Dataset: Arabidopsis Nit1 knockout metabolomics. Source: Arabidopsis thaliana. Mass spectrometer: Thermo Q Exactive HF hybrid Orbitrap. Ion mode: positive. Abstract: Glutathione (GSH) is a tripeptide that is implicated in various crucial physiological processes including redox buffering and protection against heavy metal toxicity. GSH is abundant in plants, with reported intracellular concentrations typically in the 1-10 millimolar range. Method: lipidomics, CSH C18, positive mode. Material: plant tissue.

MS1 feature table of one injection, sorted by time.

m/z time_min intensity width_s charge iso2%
180.069 0.44 6.0e5 2 - -
407.147 0.44 5.6e5 1 - -
161.132 0.44 5.6e5 1 - -
354.118 0.44 5.4e5 2 - -
617.261 0.44 5.4e5 2 - -
647.272 0.44 5.3e5 1 - -
192.065 0.45 4.6e6 2 1 -
191.143 0.45 4.3e6 2 1 15
221.092 0.45 4.3e6 2 1 -
209.154 0.45 4.2e6 2 1 -
404.192 0.45 4.0e6 2 1 -
406.207 0.45 3.4e6 2 1 -
188.110 0.45 3.4e6 2 1 -
387.201 0.45 3.2e6 2 1 -
225.149 0.45 2.9e6 2 1 -
335.160 0.45 2.9e6 2 1 -
829.232 0.45 2.9e6 2 1 19
371.206 0.45 2.8e6 2 1 -
561.305 0.45 2.7e6 2 1 -
319.115 0.45 2.7e6 2 1 -
133.101 0.45 2.5e6 2 - -
146.060 0.45 2.5e6 2 1 -
432.259 0.45 2.5e6 2 1 -
427.136 0.45 2.1e6 2 - -
808.303 0.45 1.9e6 2 1 -
189.127 0.45 1.9e6 2 - -
380.192 0.45 1.9e6 2 - -
349.126 0.45 1.8e6 2 - -
439.136 0.45 1.8e6 2 1 -
137.096 0.45 1.7e6 2 - -
239.091 0.45 1.7e6 2 - -
406.244 0.45 1.6e6 2 1 -
373.116 0.45 1.6e6 1 - -
305.150 0.45 1.5e6 2 - -
401.122 0.45 1.5e6 2 - -
538.132 0.45 1.4e6 2 1 -
503.321 0.45 1.4e6 2 - -
363.142 0.45 1.4e6 2 - -
526.265 0.45 1.3e6 2 1 -
416.264 0.45 1.3e6 2 - -
191.081 0.45 1.2e6 2 - -
365.171 0.45 1.2e6 2 1 -
348.202 0.45 1.1e6 2 - -
371.146 0.45 1.1e6 2 - -
323.258 0.45 1.0e6 2 - -
149.096 0.45 9.9e5 2 - -
418.207 0.45 9.4e5 2 - -
195.062 0.45 9.4e5 2 - -
162.055 0.45 9.3e5 6 - -
182.081 0.45 9.2e5 2 - -
302.123 0.45 9.0e5 2 - -
163.112 0.45 8.9e5 2 - -
321.144 0.45 8.7e5 2 - -
267.111 0.45 8.2e5 2 - -
397.126 0.45 7.7e5 2 - -
135.117 0.45 7.4e5 2 - -
353.171 0.45 7.0e5 2 - -
147.055 0.45 7.0e5 2 - -
523.348 0.45 6.9e5 2 - -
343.105 0.45 6.7e5 1 - -
443.168 0.45 6.7e5 2 - -
271.165 0.45 6.7e5 2 - -
151.075 0.45 6.6e5 2 - -
225.112 0.45 6.6e5 1 - -
525.363 0.45 6.5e5 1 - -
361.197 0.45 6.4e5 1 - -
165.127 0.45 6.4e5 2 - -
180.102 0.45 6.3e5 1 - -
575.283 0.45 6.3e5 3 - -
298.186 0.45 6.2e5 1 - -
631.276 0.45 6.1e5 3 - -
557.273 0.45 6.1e5 2 - -
257.102 0.45 6.1e5 2 - -
227.164 0.45 5.8e5 2 - -
610.213 0.45 5.5e5 2 - -
328.196 0.45 5.5e5 2 - -
307.263 0.45 5.5e5 1 - -
241.143 0.45 5.5e5 1 - -
176.071 0.45 5.4e5 2 - -
366.212 0.45 5.4e5 2 - -
573.269 0.45 5.3e5 2 - -
266.150 0.45 5.3e5 2 - -
563.320 0.45 5.3e5 1 - -
133.076 0.46 3.6e6 2 - -
464.213 0.46 3.0e6 2 1 -
172.133 0.46 2.4e6 2 - -
270.218 0.46 1.3e6 2 - -
543.314 0.46 1.1e6 2 - -
214.101 0.46 8.2e5 8 - -
170.118 0.46 8.1e5 2 - -
174.095 0.46 7.4e5 2 - -
227.212 0.46 6.8e5 2 - -
231.122 0.46 6.4e5 1 - -
166.016 0.46 5.8e5 1 - -
230.139 0.46 5.6e5 2 - -
351.155 0.46 5.3e5 2 - -
215.991 0.46 5.0e6 2 - -
409.183 0.46 2.8e6 2 1 -
374.064 0.46 2.7e6 2 1 -
336.108 0.46 2.5e6 2 - -
